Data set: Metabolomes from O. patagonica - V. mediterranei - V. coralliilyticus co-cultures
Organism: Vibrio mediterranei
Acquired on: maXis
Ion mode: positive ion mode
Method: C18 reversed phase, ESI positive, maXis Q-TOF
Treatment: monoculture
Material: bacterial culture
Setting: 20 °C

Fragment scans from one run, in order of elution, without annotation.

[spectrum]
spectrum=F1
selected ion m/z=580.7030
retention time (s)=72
MZ,I(rel)
102.0580,18
130.0503,43
147.0771,37
181.0594,26
185.0525,19
199.0703,25
201.1233,100
203.0543,12
213.0944,16
229.1169,16
244.1280,23
245.1351,12
249.0797,13
250.1131,15
256.0939,16
262.1024,33
309.1504,14
350.1181,13
371.1144,19
382.1245,13
382.2069,17
396.1501,14
427.1583,20
433.1604,15
484.2108,23
514.1459,15
571.2655,13
578.5214,13

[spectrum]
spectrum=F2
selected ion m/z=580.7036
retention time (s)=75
MZ,I(rel)
122.0284,14
130.0506,55
139.0529,15
147.0799,53
171.0735,28
187.0079,14
187.0691,16
199.0739,37
201.1252,100
213.0761,18
227.0704,26
229.1175,16
231.1003,18
240.1412,21
244.1274,19
245.0769,14
256.0920,19
262.1101,35
294.1038,15
352.1103,15
355.1305,19
369.1747,18
457.2203,15
466.1996,15
466.6635,16
506.1501,16
549.2678,16
569.1930,14

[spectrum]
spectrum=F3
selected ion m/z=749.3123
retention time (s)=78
MZ,I(rel)
120.0782,42
147.0744,15
165.1025,100
166.1086,14
182.0639,13
230.1301,11
242.0827,14
243.1033,16
258.1086,43
259.1069,36
276.1368,20
282.1219,10
298.1070,12
311.0839,15
328.1140,16
328.1379,11
345.1574,19
346.1614,14
354.1649,10
386.1147,12
433.0842,15
457.1584,11
473.2090,13
474.1877,21
585.2324,12
620.1649,13
652.2390,12
705.9856,11

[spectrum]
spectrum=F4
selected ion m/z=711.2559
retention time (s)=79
MZ,I(rel)
100.0006,21
158.1103,19
167.0874,35
199.1024,27
203.0881,28
225.0847,24
227.0982,85
229.1131,32
244.0905,20
247.1161,19
250.1175,26
265.0481,21
296.1251,75
314.1301,36
321.1479,33
336.1614,21
342.1586,19
344.1826,57
389.0811,19
394.0933,20
413.2003,100
414.1987,23
447.2262,19
496.2048,22
577.2653,19
595.2748,73
613.2802,52
614.2860,31

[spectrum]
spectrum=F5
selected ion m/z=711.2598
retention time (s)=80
MZ,I(rel)
167.0774,15
184.0874,15
199.1049,20
227.1025,25
229.1176,12
239.0502,11
247.1113,12
256.0912,13
266.1164,13
296.1297,33
297.1255,11
321.1600,47
325.1765,10
342.1638,13
344.1836,28
349.1480,32
350.0603,10
368.0768,11
413.2072,100
450.1996,15
478.1940,25
594.1760,14
595.2665,27
596.2818,11
614.2715,17
658.0696,11
686.2578,11
711.2700,17

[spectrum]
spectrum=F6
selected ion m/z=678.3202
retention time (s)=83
MZ,I(rel)
122.0939,13
185.0901,33
187.1007,12
201.1267,20
235.0854,23
244.1305,96
245.1366,12
294.1180,17
303.1636,19
304.1024,40
305.0986,14
310.1142,15
322.1146,100
323.1193,14
332.1427,50
333.1503,19
382.1810,17
389.2048,20
395.1474,14
407.2084,37
408.2052,18
417.1868,40
435.1959,40
436.2137,20
437.1556,13
444.2510,13
661.2659,16
678.3121,57

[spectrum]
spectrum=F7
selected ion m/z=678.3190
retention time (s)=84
MZ,I(rel)
147.0739,32
185.0602,16
188.0726,21
190.0560,19
199.1130,16
216.0964,19
230.1105,16
235.0875,97
244.1311,100
262.0860,17
304.1068,74
322.1100,57
323.1048,17
332.1522,57
357.2068,22
376.1447,19
389.1868,21
389.2256,16
407.2070,63
412.1382,18
417.1487,27
417.1953,73
419.0836,18
435.1983,73
457.6995,18
480.2033,19
547.6361,16
678.3198,79

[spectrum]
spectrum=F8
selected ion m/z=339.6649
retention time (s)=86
MZ,I(rel)
105.0650,17
130.0482,16
147.1080,32
165.0694,22
179.0905,34
183.1156,22
184.0526,16
186.0891,17
210.0821,16
233.0473,19
235.0807,100
242.0923,18
244.1696,21
249.1042,34
253.0438,15
256.0854,17
263.1079,19
267.0953,18
268.0844,15
269.0984,16
280.1653,20
294.1065,17
295.1218,20
304.1084,35
322.1143,21
323.1095,15
327.2679,19
334.1840,22

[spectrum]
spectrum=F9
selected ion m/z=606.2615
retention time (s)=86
MZ,I(rel)
97.0296,15
129.1099,16
159.0811,34
168.0664,49
181.0568,17
201.1241,41
203.1016,74
214.0509,16
217.0813,100
218.0883,24
225.1156,15
227.0668,28
231.0974,58
232.0973,16
245.0280,16
245.0764,68
245.1080,15
246.0825,16
287.1319,18
299.0682,17
344.1564,27
363.0888,15
376.1750,44
401.0581,15
408.2355,15
411.1461,16
431.2215,16
475.1605,35

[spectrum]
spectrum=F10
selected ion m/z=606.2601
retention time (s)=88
MZ,I(rel)
140.0667,19
184.0674,16
201.1264,16
203.1030,82
210.0346,17
212.1110,16
217.0841,100
232.1069,30
243.1294,27
245.0717,51
255.0946,16
292.0961,21
300.1219,16
317.0718,20
327.1190,18
328.1081,20
335.0906,19
345.0712,18
346.1904,18
356.1018,34
358.1616,23
376.1702,32
384.2169,16
386.0551,18
457.1704,16
476.1606,18
588.2418,27
606.2609,32

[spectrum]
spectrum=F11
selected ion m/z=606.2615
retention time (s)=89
MZ,I(rel)
101.0757,25
102.0565,41
148.0614,22
154.0539,19
159.0746,23
170.0498,23
173.1298,18
197.1281,49
203.1013,62
217.0850,100
218.0932,36
219.0936,19
227.0672,31
231.0945,35
231.1443,19
245.0792,99
261.0880,23
284.0529,19
299.0767,34
317.0810,19
319.1214,20
345.0813,28
363.0820,40
431.0666,19
447.1728,27
447.7343,23
509.1948,19
570.2402,18

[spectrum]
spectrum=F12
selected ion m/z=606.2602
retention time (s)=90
MZ,I(rel)
102.0593,25
118.0849,18
129.1052,15
130.0495,27
136.0890,14
168.1056,19
169.0730,24
182.0565,18
182.0753,19
185.0905,17
199.0694,22
201.1259,15
203.1007,66
217.0823,100
228.0459,17
231.0936,27
243.1327,18
245.0781,60
253.1332,14
260.1902,16
311.0837,14
335.0932,15
345.0764,21
373.1709,24
376.1784,27
401.9982,16
475.1580,20
476.1671,15

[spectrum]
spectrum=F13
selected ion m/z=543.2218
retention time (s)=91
MZ,I(rel)
120.0815,8
129.1052,10
130.0533,9
169.1338,10
170.0598,14
197.1284,16
198.0856,8
212.0780,9
212.0967,7
213.0885,9
213.1608,8
216.1002,12
218.0819,8
226.0902,10
255.0946,12
262.1023,12
283.1067,100
284.1064,33
284.1367,19
285.0959,10
299.0553,9
302.1710,9
317.0838,26
328.1769,8
335.0407,8
335.0952,21
349.0226,10
363.0834,11

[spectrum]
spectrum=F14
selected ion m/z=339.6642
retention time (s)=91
MZ,I(rel)
130.1051,14
147.0797,28
150.0726,11
165.0758,12
166.0638,13
174.0693,13
193.0734,13
207.1406,14
208.0880,12
226.1215,17
235.0849,91
236.9964,13
244.1118,18
249.1775,25
265.1316,16
269.0596,16
287.0750,18
288.0801,12
294.1187,25
297.0701,14
299.0855,25
304.1071,100
305.1099,37
306.1342,14
322.1130,57
322.1769,12
323.1119,40
338.1529,14

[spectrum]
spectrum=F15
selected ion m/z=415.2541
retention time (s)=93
MZ,I(rel)
116.0732,13
117.0788,20
130.0527,14
144.0845,54
148.0622,35
156.0338,14
159.0932,50
169.1295,24
170.1371,13
171.0620,19
171.1057,15
183.1486,100
189.1190,13
197.1258,41
199.0750,14
211.1179,19
211.1434,49
214.1263,24
215.1329,17
229.1599,32
245.1293,24
246.8873,18
256.1425,25
284.1353,18
303.0890,20
316.1867,49
318.1745,18
350.1555,15

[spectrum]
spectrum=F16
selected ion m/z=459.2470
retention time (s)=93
MZ,I(rel)
101.0718,15
107.0484,17
136.0777,34
156.0859,17
169.1006,14
169.1382,25
170.1162,22
183.1532,15
184.0715,21
187.1130,16
197.0963,15
197.1276,77
199.1044,27
201.1255,18
205.0946,14
213.1224,15
215.1418,67
217.1150,73
229.0944,14
229.1518,23
231.1234,16
233.1239,13
258.1443,13
261.1233,100
262.1222,23
263.1263,16
267.0891,14
442.1265,15

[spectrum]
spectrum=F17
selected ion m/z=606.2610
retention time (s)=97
MZ,I(rel)
132.0996,14
133.0585,13
140.0714,13
158.0859,14
168.0648,16
189.0899,13
198.1268,13
199.0753,18
201.0653,14
203.1030,59
204.1016,19
213.0806,21
217.0836,100
231.0979,19
243.1326,55
245.0759,52
287.1202,15
310.0460,12
312.1500,18
322.0787,13
356.1145,16
376.1752,24
410.1600,15
419.2018,12
447.1743,17
459.2012,20
475.1764,30
476.1756,15

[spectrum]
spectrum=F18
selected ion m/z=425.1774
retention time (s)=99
MZ,I(rel)
101.0771,31
129.0617,21
130.0547,15
134.0470,35
140.0740,30
154.0592,17
159.0757,16
168.0676,26
169.1445,20
181.0650,20
183.0762,15
203.1088,37
227.0667,23
231.0956,100
235.1242,15
243.1446,17
244.0985,18
245.0786,76
251.1396,19
269.0777,16
307.0696,16
310.1024,17
314.1685,20
318.1082,15
327.1227,16
328.1174,23
346.1243,48
358.1563,19

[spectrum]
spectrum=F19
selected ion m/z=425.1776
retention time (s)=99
MZ,I(rel)
134.0473,33
136.9210,16
150.0539,23
155.0826,18
159.0723,18
181.0632,29
193.0828,20
203.1051,96
211.0633,16
211.1463,29
217.0784,45
217.1220,21
227.0654,59
231.0990,38
244.1069,29
245.0722,92
246.0798,31
260.1574,18
272.1265,19
274.1380,18
300.0316,19
314.1711,26
346.1259,100
347.1281,32
358.1651,18
359.1683,19
374.1176,18
414.1819,15

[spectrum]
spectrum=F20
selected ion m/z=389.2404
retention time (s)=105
MZ,I(rel)
110.0724,19
120.0793,12
129.1030,40
144.1174,12
152.1434,12
159.0935,13
171.1115,16
172.0760,14
176.0864,15
177.0991,13
184.0714,12
186.0873,12
195.1145,12
197.1235,13
199.0777,13
201.1205,32
210.1254,21
229.0836,14
229.1540,100
236.9990,12
244.1272,13
258.1398,14
270.1657,15
276.1540,21
280.1019,19
303.0733,14
320.0612,14
365.1367,13

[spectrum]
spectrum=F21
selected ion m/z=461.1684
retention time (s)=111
MZ,I(rel)
102.0576,32
120.0839,15
126.0544,15
130.0512,13
139.0847,12
147.0786,11
154.0433,15
167.0805,100
168.0813,15
171.0925,11
181.1037,13
185.1146,10
191.0887,13
195.0793,20
201.0904,39
215.0841,31
215.1381,25
224.1123,10
229.1455,12
238.1621,17
240.1432,10
243.0792,27
244.1331,14
268.0518,11
285.7674,11
291.1251,17
324.1180,11
329.1611,14

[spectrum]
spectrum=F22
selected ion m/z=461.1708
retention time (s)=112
MZ,I(rel)
102.0558,53
128.0657,16
136.0750,17
155.0872,17
156.0766,38
160.0423,15
167.0829,100
168.0820,22
173.0541,16
183.1115,23
201.0865,94
215.0918,31
215.1269,18
217.0433,15
220.8564,16
223.0748,15
226.1119,16
231.0970,15
243.0822,18
249.1325,22
258.1176,19
272.1344,23
286.1353,16
288.1409,15
314.1862,19
423.2252,20
455.2089,19
456.2125,17

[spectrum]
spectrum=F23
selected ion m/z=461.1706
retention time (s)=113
MZ,I(rel)
130.0497,17
167.0817,100
167.1177,8
171.0977,9
175.0895,13
183.0797,11
184.1188,20
185.1575,13
195.0959,9
198.0298,17
198.1140,8
201.0905,39
203.1359,10
215.0858,17
226.0665,11
229.1181,11
238.1191,11
241.0892,10
241.1328,13
242.0813,19
244.1727,12
252.1480,10
261.0889,8
269.0731,9
280.0526,14
360.1036,11
372.1357,8
426.2309,8

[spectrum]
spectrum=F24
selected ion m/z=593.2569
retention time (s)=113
MZ,I(rel)
147.0727,12
149.0488,13
156.0772,13
167.0818,9
167.1251,21
168.0862,13
173.1266,10
175.0865,12
189.0886,14
213.1060,11
215.0813,15
219.0988,19
229.1470,12
243.0829,16
261.0952,10
273.0850,15
304.1195,11
315.1292,9
316.1445,17
326.2099,14
372.1172,11
421.2556,10
468.1749,10
478.1747,15
478.2393,10
492.2192,17
550.2477,14
593.2507,100

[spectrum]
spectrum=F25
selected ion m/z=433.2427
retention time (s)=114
MZ,I(rel)
104.0387,15
107.0455,13
138.0565,20
159.0881,13
160.0040,11
173.1246,20
175.1235,14
179.1247,12
183.1125,11
184.1524,12
187.1511,11
193.0968,16
199.0707,14
205.1014,15
208.0367,13
223.1505,12
239.1054,13
243.1130,18
245.1411,14
259.0883,13
289.1112,12
305.0779,16
335.7908,13
336.1992,13
381.1217,12
382.0893,11
415.2249,11
433.2398,100

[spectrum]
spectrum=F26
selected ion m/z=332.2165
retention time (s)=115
MZ,I(rel)
97.1000,10
99.1111,14
101.0732,10
110.0683,10
110.0833,16
138.0945,10
142.0672,10
142.1034,9
142.1212,12
143.1156,16
149.0649,12
163.0789,9
169.1311,7
170.0622,19
175.0914,9
182.0629,10
187.0860,8
187.1440,100
188.1485,9
199.0858,14
199.1071,11
211.1074,14
217.0461,9
226.1213,13
234.0579,11
270.1189,11
280.1611,11
306.1168,15

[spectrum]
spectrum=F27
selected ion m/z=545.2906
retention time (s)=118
MZ,I(rel)
115.1015,14
122.0626,11
129.0635,11
130.0377,13
147.0740,26
157.0617,9
171.0758,12
187.0730,63
189.0867,15
214.1203,17
217.1226,16
226.1172,25
229.1297,12
231.0916,12
244.1282,100
245.1162,11
248.0271,11
258.1072,16
259.0894,21
273.0930,10
277.1198,10
300.1628,21
313.1578,11
321.0128,15
343.1515,11
345.1740,10
373.1692,20
473.2188,10

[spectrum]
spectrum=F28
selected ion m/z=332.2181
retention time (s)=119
MZ,I(rel)
101.0655,12
110.0718,12
124.1097,9
130.0473,8
132.0860,14
136.0571,11
141.0675,14
142.0825,10
142.1209,24
159.0875,23
168.0659,8
169.0608,11
182.9993,8
187.1414,100
188.0846,11
188.1429,8
191.0382,8
202.1174,8
221.1022,9
232.1147,17
235.0801,10
244.1210,9
252.0550,10
254.1463,11
260.1165,12
278.1219,37
313.0894,8
321.1321,9

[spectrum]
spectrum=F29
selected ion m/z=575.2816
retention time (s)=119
MZ,I(rel)
120.0800,48
126.0527,20
155.0833,20
173.1096,18
175.0257,19
187.1072,31
199.0938,18
200.0733,23
201.0854,26
213.0865,19
217.0795,24
217.1342,97
226.1200,41
233.1306,21
244.1341,20
245.1265,43
246.0433,19
314.1306,26
331.1590,54
332.1627,31
341.1897,21
342.1786,27
418.1869,18
428.2147,100
429.2101,36
448.1357,20
542.1381,22
542.1931,29

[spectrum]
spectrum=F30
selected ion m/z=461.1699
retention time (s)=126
MZ,I(rel)
102.0647,13
126.0488,9
129.1019,15
131.0346,8
139.0848,8
141.0669,10
152.1067,8
155.0832,18
167.0817,100
168.0874,20
180.0627,10
181.0775,13
183.0931,8
201.0875,77
202.0891,13
203.1160,10
207.1101,7
214.1323,9
215.0846,27
219.1445,7
230.1574,13
241.1040,9
242.1480,13
243.0709,12
295.1490,10
353.0624,9
417.2547,8
428.1008,8

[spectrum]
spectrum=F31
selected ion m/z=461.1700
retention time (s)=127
MZ,I(rel)
102.0265,7
102.0549,18
115.0621,9
131.1240,7
136.0780,8
148.0595,10
155.0769,23
167.0818,100
168.0875,28
168.1539,9
183.1121,10
185.0916,13
195.0784,8
201.0886,34
215.0850,12
227.0409,7
229.1472,13
235.0714,7
243.0799,15
243.1734,8
244.1322,7
258.1067,10
266.0757,7
318.1259,9
327.1810,8
337.1496,7
360.1085,8
415.2551,7

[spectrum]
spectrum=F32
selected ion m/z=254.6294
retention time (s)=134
MZ,I(rel)
110.0714,76
111.0708,13
111.9910,8
130.1027,13
138.0854,16
143.1161,21
153.0717,12
166.0630,13
170.0613,11
172.0707,15
179.0714,10
180.0975,11
181.0430,9
182.1102,16
195.1114,11
197.1297,10
199.1244,11
209.1035,39
209.1388,15
219.2133,9
227.1149,100
228.1124,9
229.1147,9
235.1245,10
247.1427,10
250.0177,17
251.1530,13
252.1571,12

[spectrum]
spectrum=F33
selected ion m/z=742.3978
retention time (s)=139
MZ,I(rel)
111.0808,3
118.0855,7
129.1041,3
143.1195,8
144.1200,2
154.0846,2
171.1134,51
171.1581,2
172.1168,8
173.1202,2
175.1083,40
176.1120,5
186.0935,2
214.1508,2
215.1392,87
216.1442,12
217.1484,3
241.0820,3
243.1690,4
244.1297,3
288.1920,100
289.1952,14
338.1329,10
344.1381,3
455.2141,14
456.2158,3
538.7703,2
623.7864,2

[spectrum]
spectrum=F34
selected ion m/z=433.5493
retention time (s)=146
MZ,I(rel)
147.0744,11
199.1044,20
209.0892,17
212.1390,9
215.1396,14
217.1178,49
221.1028,23
235.1174,21
251.1119,11
285.0986,30
286.1498,14
310.1407,31
314.1676,26
324.1417,9
331.1356,10
332.6542,28
333.1723,10
356.1674,17
356.6785,12
363.1767,18
374.1732,18
375.1742,9
388.1683,100
388.6674,34
389.1786,11
391.1809,12
413.1613,37
423.2083,10

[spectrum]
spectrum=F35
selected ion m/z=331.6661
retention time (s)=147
MZ,I(rel)
102.0582,7
110.0722,18
129.1033,16
130.0487,34
149.0747,5
149.1052,5
155.0890,5
170.0407,5
181.0591,7
187.1545,5
195.0829,5
195.1488,6
196.1111,5
217.0814,5
221.1062,26
223.0858,17
227.0598,7
227.1210,6
232.1106,7
249.0991,100
250.0945,16
270.1108,6
278.1267,14
288.1164,10
300.1419,5
306.1151,67
307.1194,16
308.1209,8

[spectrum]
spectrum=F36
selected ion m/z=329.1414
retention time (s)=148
MZ,I(rel)
102.0579,27
104.0542,21
110.0739,45
116.0704,62
129.1007,51
130.0516,100
148.0621,70
157.0957,32
157.1343,25
168.0779,26
169.0717,28
169.0957,25
183.1469,54
185.0918,26
185.1643,30
188.0695,31
199.0769,21
203.0808,34
213.1627,49
214.1867,22
226.1586,41
229.1576,24
244.1662,49
249.0999,56
298.1343,22
306.1199,71
315.6625,21
326.1457,23

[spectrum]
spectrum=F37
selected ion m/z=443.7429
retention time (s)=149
MZ,I(rel)
110.0726,26
118.0856,19
129.1074,33
141.1050,20
155.1157,31
169.1363,21
181.0612,19
189.1270,22
195.0724,19
199.1101,22
203.1011,21
215.1351,20
217.0869,26
217.1179,99
229.1161,22
235.1210,56
252.1523,20
273.1039,28
287.1635,20
296.1595,20
314.1711,100
315.1651,37
326.1668,20
339.2007,23
346.1681,20
363.1799,73
364.1778,49
391.1711,29

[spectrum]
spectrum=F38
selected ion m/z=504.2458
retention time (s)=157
MZ,I(rel)
102.0594,21
121.0840,12
129.1026,30
147.0766,36
148.0675,15
167.0842,15
171.1115,13
173.1297,21
186.1251,14
188.0743,12
191.0822,13
197.1300,23
201.1247,26
203.0999,16
219.0783,18
227.0652,22
229.1525,13
233.0963,16
233.1344,27
240.1327,17
244.1278,100
245.0790,13
247.1207,14
261.0916,22
312.1542,13
336.1611,14
368.2045,12
373.1733,22

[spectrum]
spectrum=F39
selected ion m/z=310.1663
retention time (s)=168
MZ,I(rel)
98.0634,4
104.0533,14
104.0707,5
120.0804,21
129.1014,14
130.0513,7
130.0882,15
147.1135,24
151.0916,4
203.1224,8
206.1013,4
217.1321,29
218.1375,9
226.1541,13
228.1019,4
229.1022,6
244.1655,100
245.1292,12
245.1646,18
246.1356,4
247.0820,4
251.1198,39
252.1205,6
263.1388,4
269.1056,5
279.1176,6
300.1748,16
308.1005,18

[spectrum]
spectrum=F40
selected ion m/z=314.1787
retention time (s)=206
MZ,I(rel)
120.0818,13
127.0885,8
128.0934,2
155.0800,16
158.0991,4
217.1336,100
218.1350,16
229.1557,5
233.0886,3
245.1286,68
246.1301,7
252.1157,2
252.1336,3
257.1292,3
258.1299,2
274.1479,3
302.1483,17
303.1489,2

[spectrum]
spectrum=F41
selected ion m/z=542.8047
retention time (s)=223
MZ,I(rel)
119.0824,10
136.0746,10
155.0757,11
169.1335,18
185.0939,11
197.1273,43
198.1331,12
202.1221,14
212.1026,56
213.1072,9
215.1385,13
217.1309,11
229.1533,22
230.1130,30
235.1424,10
240.1654,10
244.1273,9
263.1379,100
264.1410,13
296.1941,27
298.1757,16
331.1614,20
337.2201,15
360.1896,81
361.1947,26
397.2519,10
399.1978,10
527.2854,12

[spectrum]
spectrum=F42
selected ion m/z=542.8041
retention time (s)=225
MZ,I(rel)
116.0702,29
136.0722,39
155.0820,20
169.1413,26
197.1277,53
200.1375,19
203.0947,19
212.1034,75
215.1422,24
229.1562,39
230.1137,37
235.1452,29
245.1135,56
258.1375,23
263.0998,20
263.1397,100
264.1392,20
296.1972,50
326.2133,20
331.1624,23
337.2282,33
342.1811,21
360.1903,95
361.1949,47
397.2518,42
422.2383,19
437.7450,24
527.2797,22

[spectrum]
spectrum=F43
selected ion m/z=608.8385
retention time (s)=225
MZ,I(rel)
116.0727,36
143.1161,17
183.1512,33
185.0930,28
211.1493,26
213.0850,24
213.1593,22
217.0807,14
217.1336,63
218.1428,19
229.1532,87
230.1136,100
233.1306,26
244.1315,18
245.1297,35
246.1307,17
326.2092,16
337.2215,30
338.2196,15
364.1671,35
365.2149,24
449.2477,17
461.2908,18
477.2382,24
478.2447,19
499.7895,15
523.7878,37
524.2922,25

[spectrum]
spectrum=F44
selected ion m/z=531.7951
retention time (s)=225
MZ,I(rel)
127.0885,11
155.0815,20
167.0818,6
183.1148,13
183.1520,9
184.1151,8
196.1222,6
211.1472,5
215.1395,100
216.1423,10
229.1546,59
230.1583,21
280.2021,13
285.1631,6
308.1563,8
310.2118,6
312.1844,12
320.1863,5
331.1612,6
365.2136,7
381.2412,6
382.2168,5
391.2354,16
409.2369,14
410.2401,8
440.2473,6
466.2640,6
519.2978,5

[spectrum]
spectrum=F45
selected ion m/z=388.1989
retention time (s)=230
MZ,I(rel)
171.1508,100
177.0988,70
199.1386,28
211.1455,49
297.1383,44
313.1397,47
316.0874,29
320.1416,85
345.6714,49
346.6801,37
351.1482,30
352.6677,50
361.1587,28
361.6579,56
362.1619,52
368.6631,78
369.1747,52
370.6648,32
375.6624,51
376.1600,34
380.1680,29

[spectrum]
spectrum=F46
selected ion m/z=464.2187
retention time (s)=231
MZ,I(rel)
116.0733,3
136.0762,7
170.0630,3
183.1496,6
213.1063,3
215.1292,3
236.1406,3
243.1369,4
310.1508,5
321.1490,6
333.1524,7
336.1335,4
343.6809,3
358.1327,8
358.1539,9
372.1255,3
399.1622,3
401.6827,4
405.6771,3
407.6765,100
408.1773,27
408.6738,13
409.1735,3
411.1740,3
417.1936,3
441.7115,4
455.6963,4
464.2173,29

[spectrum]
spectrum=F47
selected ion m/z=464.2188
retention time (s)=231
MZ,I(rel)
120.0846,15
120.1581,9
136.0781,15
157.0814,10
183.1431,9
197.1291,10
212.1062,9
213.1196,12
245.1286,10
252.1151,10
270.1308,12
271.1374,9
272.1597,10
303.1122,9
310.2153,16
326.2028,14
330.0911,9
333.1588,9
384.6739,10
391.6772,10
407.6808,100
408.1766,60
408.6742,26
409.1851,18
437.1771,9
441.2106,22
462.2018,9
464.2171,87

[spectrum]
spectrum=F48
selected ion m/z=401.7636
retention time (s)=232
MZ,I(rel)
110.0708,17
162.0997,7
166.0660,11
183.1478,11
184.1466,5
211.1453,17
223.1571,24
224.1573,6
229.1530,56
230.1540,5
233.1378,6
234.0983,7
234.1228,15
235.1252,8
245.1853,6
251.1502,100
252.1506,16
261.1328,9
301.2090,7
310.2090,7
324.2224,7
326.2358,5
348.1994,5
364.2326,49
365.2327,8
376.1929,30
377.1910,7
383.1749,5

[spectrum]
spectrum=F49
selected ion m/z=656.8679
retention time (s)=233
MZ,I(rel)
110.0708,18
116.0709,50
120.0775,35
183.1533,20
185.1610,33
201.1181,19
203.0679,37
211.1425,33
213.0837,28
213.1609,33
223.1606,27
227.1081,24
230.1142,100
231.1228,26
232.1350,22
244.1290,61
245.1126,42
263.1412,18
326.1750,32
337.2202,31
365.2171,23
399.1994,21
499.2960,21
543.3022,19
583.3303,22
609.3472,30
610.3458,25
656.8684,19

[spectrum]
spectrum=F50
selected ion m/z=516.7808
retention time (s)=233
MZ,I(rel)
110.0726,31
116.0713,87
120.0800,23
171.0770,68
183.1494,28
199.1132,18
199.1443,20
217.1359,23
219.0800,93
229.1523,43
230.1126,35
233.1440,20
245.1127,100
251.1544,41
261.1307,26
279.1449,22
296.1989,22
320.2145,20
331.1560,29
348.1995,61
358.2090,22
392.2272,61
427.2687,24
433.2899,27
455.2619,39
457.2127,19
461.2838,54
472.2856,20

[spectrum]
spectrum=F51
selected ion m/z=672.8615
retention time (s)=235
MZ,I(rel)
101.0698,7
169.1322,7
171.1463,10
181.0960,8
197.1257,15
199.1052,12
215.1384,15
217.1364,8
229.1543,20
245.1149,100
246.1196,12
263.1358,10
297.1995,9
298.1804,26
326.2105,7
342.1813,9
343.1932,7
360.1917,11
369.2542,7
397.2461,28
455.2652,11
468.3209,7
473.2764,31
474.2821,7
496.3077,23
497.3215,7
583.3213,7
672.8613,20
